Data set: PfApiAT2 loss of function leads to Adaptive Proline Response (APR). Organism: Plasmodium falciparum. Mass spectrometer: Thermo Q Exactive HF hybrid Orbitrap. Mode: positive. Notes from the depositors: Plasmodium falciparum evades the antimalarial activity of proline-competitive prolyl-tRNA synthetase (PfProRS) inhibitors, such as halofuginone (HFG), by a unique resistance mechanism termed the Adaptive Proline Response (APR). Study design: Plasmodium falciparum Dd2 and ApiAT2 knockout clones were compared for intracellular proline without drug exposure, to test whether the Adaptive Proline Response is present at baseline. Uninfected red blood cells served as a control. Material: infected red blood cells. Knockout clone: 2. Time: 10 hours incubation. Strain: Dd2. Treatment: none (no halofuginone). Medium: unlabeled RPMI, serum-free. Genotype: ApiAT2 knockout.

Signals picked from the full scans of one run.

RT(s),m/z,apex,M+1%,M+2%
348,359.305,2.4e5,-,-
350,340.393,6.9e5,-,-
350,326.377,6.2e5,25,-
350,74.096,1.5e6,6,-
350,118.065,7.8e5,-,-
351,372.242,9.3e5,24,-
351,330.300,7.0e5,22,-
351,358.227,6.1e5,30,-
351,272.294,4.4e5,28,-
351,137.046,1.1e6,-,-
351,159.969,5.2e5,-,-
351,669.179,5.0e5,-,-
351,636.422,4.9e5,43,-
351,338.341,3.8e5,-,-
351,243.287,8.1e5,10,-
352,634.407,3.3e5,-,-
352,312.362,7.2e5,-,-
352,284.344,3.5e5,-,-
353,200.237,1.6e6,-,-
353,118.065,9.3e5,-,-
353,298.346,4.6e5,-,-
353,593.441,1.2e6,69,-
353,107.070,2.7e5,-,-
354,214.100,2.6e5,-,-
354,430.388,6.3e5,36,-
354,110.020,3.5e5,-,-
354,224.011,3.2e5,-,-
354,139.963,3.0e5,-,-
354,100.076,2.6e5,-,-
354,159.969,1.3e6,-,-
354,108.081,7.6e5,-,-
354,98.512,6.0e5,-,-
354,172.956,5.5e5,-,-
354,131.930,3.5e5,-,-
354,113.964,3.5e5,-,-
354,143.959,2.6e5,-,-
354,180.990,2.5e5,-,-
354,388.253,7.7e5,20,-
354,609.395,4.5e5,16,-
354,349.292,2.6e5,-,-
354,674.133,2.6e5,-,-
355,137.045,6.0e5,-,-
355,711.200,5.2e5,-,-
355,608.391,1.2e6,-,-
355,621.415,7.9e5,31,-
355,402.393,6.9e5,-,-
355,393.209,3.6e5,27,-
355,159.030,3.7e5,-,-
356,185.934,3.0e5,-,-
356,186.512,3.0e5,-,-
356,137.045,5.7e5,-,-
356,624.385,3.0e5,45,-
356,338.341,3.0e5,-,-
357,86.095,4.9e5,-,-
357,131.930,4.8e5,-,-
357,579.425,5.4e5,81,-
357,159.969,1.0e6,-,-
357,187.218,9.5e5,-,-
357,101.071,6.5e5,-,-
357,98.512,3.8e5,-,-
357,288.253,3.3e5,-,-
357,110.020,2.7e5,-,-
358,186.214,2.1e6,-,-
358,186.213,2.0e6,-,-
358,402.357,4.7e5,-,-
358,186.204,3.6e5,-,-
358,774.598,3.4e5,52,-
358,186.242,2.7e5,-,-
358,559.321,3.1e5,-,-
359,186.230,1.4e6,-,-
359,303.140,1.6e6,-,-
359,558.318,1.3e6,-,-
359,615.454,1.2e6,79,-
359,746.568,9.7e5,45,-
359,487.178,7.6e5,24,-
359,509.160,7.2e5,24,-
359,556.302,7.1e5,26,-
359,200.201,6.3e5,-,-
359,217.154,6.3e5,-,-
359,114.092,4.7e5,-,-
359,367.237,4.0e5,35,-
359,149.023,3.9e5,-,-
359,218.211,3.7e5,22,-
359,217.107,3.3e5,-,-
359,554.287,3.1e5,33,-
359,231.170,3.1e5,-,-
359,249.184,3.0e5,-,-
359,71.081,2.4e5,-,-
360,74.096,1.7e6,-,-
360,256.299,6.5e5,-,-
360,98.512,2.9e5,-,-
360,338.341,2.8e5,-,-
361,159.969,9.4e5,-,-
361,130.154,5.6e5,-,-
361,172.956,4.1e5,-,-
361,245.096,3.6e5,-,-
361,113.964,3.2e5,-,-
361,530.287,2.2e6,30,7
361,74.096,1.8e6,-,-
361,298.310,8.5e5,-,-
361,186.213,1.2e6,-,-
361,274.274,8.4e5,-,-
361,130.154,7.8e5,-,-
361,182.190,5.7e5,-,-
362,131.165,4.1e5,-,-
362,508.303,5.2e5,-,-
362,131.156,5.1e5,-,-
362,295.287,4.3e5,-,-
362,157.170,2.6e5,-,-
363,230.140,1.5e6,-,-
363,353.221,3.8e5,35,-
363,74.096,2.0e6,-,-
364,565.353,3.4e5,29,-
364,132.166,4.1e5,-,-
364,509.290,2.7e5,-,-
364,711.199,3.3e5,-,-
364,697.209,3.2e5,-,-
365,130.164,9.3e5,-,-
365,130.166,3.8e5,-,-
365,114.092,3.3e5,-,-
365,203.139,1.9e6,10,-
365,601.439,5.3e5,70,-
365,214.100,2.8e5,-,-
365,231.143,2.5e5,-,-
365,137.046,2.5e5,-,-
366,74.096,1.8e6,-,-
367,637.467,9.7e5,29,-
367,455.188,9.3e5,17,-
367,228.098,8.8e5,13,-
367,214.079,3.0e5,-,-
368,250.079,9.9e5,-,-
368,121.966,1.6e6,3,49
368,103.956,1.2e6,-,-
368,477.170,2.6e5,-,-
368,145.985,6.7e5,-,-
368,105.954,6.6e5,-,-
369,353.935,6.8e5,-,-
369,637.969,6.4e5,-,-
369,288.149,2.5e5,-,-
369,233.914,5.2e5,-,-
369,235.913,5.1e5,-,-
369,412.984,4.7e5,-,-
369,355.934,3.2e5,-,-
369,83.060,1.0e6,-,-
370,104.107,5.9e5,-,-
370,159.969,2.8e5,-,-
370,137.046,1.1e6,-,-
370,101.071,1.1e6,-,-
370,186.230,9.1e5,-,-
370,186.213,8.3e5,-,-
370,187.144,6.4e5,9,-
370,164.092,5.7e5,-,-
370,118.086,5.7e5,-,-
370,172.956,5.6e5,-,-
370,223.988,4.0e5,-,-
370,116.071,2.9e5,-,-
370,146.081,2.9e5,-,-
370,121.966,1.1e6,-,-
370,432.280,6.1e5,-,-
370,102.128,3.6e5,-,-
372,107.070,2.9e5,-,-
372,369.383,1.9e6,26,3
372,74.096,1.9e6,-,-
373,623.451,5.5e5,61,-
373,490.279,3.4e5,27,-
373,218.211,3.2e5,-,-
373,466.329,3.1e5,26,-
373,182.985,8.6e5,-,-
373,530.324,3.2e5,38,-
373,137.046,1.4e6,-,-
373,101.071,9.9e5,-,-
374,127.073,2.5e5,-,-
374,659.480,6.8e5,92,-
374,114.092,3.5e5,-,-
375,528.308,3.0e5,-,-
375,101.071,8.7e5,-,-
375,137.046,2.0e6,-,-
375,651.144,5.0e5,42,-
375,300.325,3.9e5,-,-
376,502.292,8.2e5,26,-
376,214.080,3.1e5,-,-
376,74.096,2.0e6,-,-
376,146.980,1.6e6,-,-
376,282.206,3.2e5,-,-
376,341.352,2.6e5,31,-
377,146.980,1.3e6,-,-
377,118.065,7.9e5,-,-
377,131.930,5.9e5,-,-
377,141.958,2.0e6,4,10
377,172.956,1.2e6,-,-
377,104.107,7.9e5,-,-
377,112.051,7.0e5,-,-
377,159.969,6.7e5,-,-
377,175.071,5.5e5,-,-
377,480.308,5.0e5,27,-
377,144.138,4.5e5,-,-
377,80.948,4.2e5,-,-
377,247.166,4.1e5,-,-
377,272.258,3.9e5,-,-
377,174.953,3.8e5,-,-
377,213.983,3.7e5,-,-
377,113.964,3.5e5,-,-
377,98.512,3.0e5,-,-
377,123.081,2.8e5,-,-
378,140.143,3.9e5,13,-
378,108.081,6.2e5,-,-
378,83.060,1.8e6,-,-
378,102.128,8.1e5,-,-
379,645.465,4.7e5,60,-
380,187.218,3.7e5,-,-
380,114.092,3.4e5,-,-
380,482.324,7.7e5,35,8
380,310.036,2.7e5,-,-
380,338.341,3.9e5,12,-
381,137.046,8.5e5,-,-
381,146.165,8.2e5,-,-
381,369.084,8.3e5,-,-
381,681.493,5.2e5,79,-
382,141.066,3.2e5,-,-
382,108.081,1.2e6,8,-
382,146.154,9.2e5,-,-
382,252.195,7.1e5,18,-
382,142.122,2.7e5,-,-
382,524.298,2.6e5,28,-
383,83.060,1.8e6,7,-
383,111.092,2.5e5,-,-
383,263.087,2.5e5,-,-
383,146.980,1.1e6,-,-
384,108.081,1.1e6,-,-
384,146.980,1.2e6,-,-
384,186.214,6.3e5,-,-
385,454.292,7.4e5,27,5
385,102.128,8.5e5,-,-
385,526.314,3.5e5,26,-
385,181.026,4.2e5,-,-
385,98.512,3.6e5,-,-
385,103.956,2.8e5,-,-
386,159.969,9.4e5,-,-
386,146.154,9.1e5,-,-
386,282.206,3.6e5,-,-
386,165.113,1.7e6,-,-
386,476.306,6.5e5,18,-
386,113.964,2.8e5,-,-
386,101.071,1.5e6,-,-
386,102.128,9.8e5,-,-
387,186.214,7.5e5,-,-
387,131.930,4.7e5,-,-
387,667.478,3.4e5,-,-
387,141.958,2.1e6,-,-
387,83.060,1.9e6,-,-
387,146.154,9.3e5,8,-
387,172.956,8.5e5,-,-
387,139.123,4.5e5,9,-
387,184.986,4.3e5,-,-
387,248.200,4.3e5,15,-
387,104.107,3.3e5,-,-
387,187.218,3.2e5,-,-
388,83.060,1.7e6,-,-
388,285.290,6.3e5,19,-
388,385.378,3.1e5,20,-
389,703.506,4.3e5,74,-
389,183.024,2.5e5,-,-
389,144.982,2.1e6,-,-
389,146.980,1.0e6,-,-
389,116.107,3.2e5,13,-
389,125.107,6.4e5,10,-
389,87.055,3.1e5,-,-
390,83.060,1.5e6,-,-
390,156.138,5.1e5,-,-
390,187.218,2.5e5,-,-
390,101.071,2.1e6,-,-
390,214.100,3.0e5,-,-
391,158.154,4.4e5,-,-
391,83.060,1.4e6,-,-
391,171.149,7.7e5,-,-
392,83.060,1.3e6,-,-
392,125.107,3.9e5,-,-
392,108.081,8.0e5,-,-
392,214.081,3.1e5,-,-
392,214.079,3.0e5,-,-
393,163.133,1.1e6,-,-
393,186.214,6.0e5,-,-
393,101.071,1.9e6,-,-
393,186.230,3.9e5,-,-
393,92.732,3.4e5,-,-
394,147.076,1.0e6,6,-
394,790.573,4.6e5,55,-
394,792.588,1.4e6,48,-
394,780.632,4.9e5,46,-
394,508.290,4.3e5,-,-
394,164.092,4.7e5,-,-
394,754.616,3.7e5,-,-
395,90.177,5.8e5,-,-
395,780.588,4.0e5,-,-
395,89.840,3.2e5,-,-
395,92.954,4.4e5,-,-
396,90.065,2.0e6,-,-
396,92.956,1.2e6,-,-
396,90.177,9.3e5,-,-
396,90.064,7.8e5,-,-
396,93.068,5.9e5,-,-
396,764.557,5.4e5,44,-
396,92.844,2.5e5,-,-
396,89.953,6.9e5,-,-
396,90.175,3.1e5,-,-
396,74.096,1.6e6,-,-
397,796.618,1.8e6,50,12
397,89.953,7.6e5,-,-
397,86.950,7.4e5,-,-
397,89.618,5.0e5,-,-
397,778.572,2.7e5,54,-
397,86.949,2.5e5,-,-
397,772.619,8.5e5,45,11
397,90.289,4.4e5,-,-
397,114.066,2.8e5,-,-
397,796.582,1.8e6,63,-
397,101.071,9.8e5,-,-
397,89.951,2.7e5,-,-
397,89.841,1.6e6,-,-
397,770.603,1.1e6,39,-
397,752.556,8.9e5,50,-
397,794.567,8.8e5,65,-
397,89.840,6.4e5,-,-
397,90.401,3.4e5,-,-
398,87.062,6.5e5,-,-
398,86.951,1.4e6,-,-
398,786.673,2.7e5,-,-
399,87.733,1.7e6,-,-
399,205.097,1.5e6,-,-
399,188.070,1.4e6,15,-
399,140.143,7.6e5,-,-
399,742.573,2.1e6,42,-
399,798.597,9.5e5,61,-
399,102.128,7.5e5,-,-
399,758.603,6.5e5,47,-
399,86.727,3.4e5,-,-
399,450.357,2.8e5,-,-
399,276.101,2.7e5,-,-
399,87.397,1.0e6,-,-
399,87.175,7.9e5,-,-
400,87.846,7.4e5,-,-
400,197.152,3.9e5,-,-
400,740.557,2.6e5,-,-
400,87.510,1.8e6,-,-
400,84.508,1.4e6,-,-
400,84.507,3.9e5,-,-
400,86.065,2.7e5,-,-
401,87.510,1.5e6,-,-
401,87.175,1.1e6,-,-
401,87.397,1.1e6,-,-
401,87.286,4.9e5,-,-
402,87.173,3.1e5,-,-
402,182.985,9.4e5,-,-
402,141.958,5.4e5,-,-
402,730.572,1.6e6,51,11
402,86.065,6.8e5,-,-
402,728.557,5.0e5,55,-
402,84.283,4.3e5,-,-
402,86.177,2.9e5,-,-
402,717.559,2.8e5,-,-
403,761.558,1.3e6,-,-
403,770.567,8.3e5,42,-
403,716.556,5.4e5,-,-
403,190.144,7.8e5,12,-
403,190.395,3.5e5,-,-
403,84.731,1.2e6,-,-
403,82.951,3.6e5,-,-
403,168.905,2.5e5,-,-
404,81.616,3.5e5,-,-
404,84.283,1.1e6,-,-
404,84.618,2.0e6,-,-
404,84.060,4.2e5,-,-
405,81.393,1.5e6,-,-
405,414.357,6.9e5,30,-
405,424.341,5.5e5,36,-
405,81.392,4.5e5,-,-
405,84.732,4.3e5,-,-
406,81.729,1.7e6,-,-
406,81.505,9.0e5,-,-
406,82.951,6.5e5,-,-
406,768.548,3.3e5,-,-
406,83.062,2.9e5,-,-
406,81.616,1.2e6,-,-
406,74.096,9.1e5,-,-
406,81.729,2.0e6,-,-
406,81.727,6.7e5,-,-
406,690.541,2.6e5,57,-
407,174.136,8.4e5,-,-
407,81.840,4.1e5,-,-
407,214.081,3.3e5,-,-
407,183.640,2.8e5,-,-
407,752.518,2.6e5,60,-
407,793.615,1.5e6,46,12
407,754.533,1.5e6,52,-
407,80.060,5.8e5,-,-
407,718.572,5.5e5,-,-
407,791.597,4.8e5,41,-
407,774.561,4.7e5,57,-
407,738.581,3.7e5,-,-
408,742.535,1.0e6,52,-
